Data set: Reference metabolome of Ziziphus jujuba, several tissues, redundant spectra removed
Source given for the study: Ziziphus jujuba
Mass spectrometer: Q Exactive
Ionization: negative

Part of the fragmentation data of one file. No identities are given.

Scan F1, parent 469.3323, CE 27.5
strong, 33-100%: 469.332
weak, 0-8%: 69.420 69.424

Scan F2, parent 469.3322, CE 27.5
strong, 33-100%: 469.332
weak, 0-8%: 69.580

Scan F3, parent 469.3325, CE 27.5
strong, 33-100%: 469.332

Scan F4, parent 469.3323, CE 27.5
strong, 33-100%: 469.332
weak, 0-8%: 69.443

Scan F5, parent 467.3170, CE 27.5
strong, 33-100%: 467.317

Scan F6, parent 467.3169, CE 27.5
strong, 33-100%: 467.318
weak, 0-8%: 61.988 78.959 152.996 177.129 189.129 217.160 231.176 233.155 245.044 261.150 263.166

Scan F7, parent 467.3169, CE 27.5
strong, 33-100%: 467.317
weak, 0-8%: 339.233 407.295

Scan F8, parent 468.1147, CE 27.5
strong, 33-100%: 61.988

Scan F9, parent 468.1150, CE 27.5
strong, 33-100%: 61.988

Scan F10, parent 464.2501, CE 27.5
strong, 33-100%: 61.988
weak, 0-8%: 59.014

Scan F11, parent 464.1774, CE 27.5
strong, 33-100%: 61.988

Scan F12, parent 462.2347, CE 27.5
strong, 33-100%: 61.988
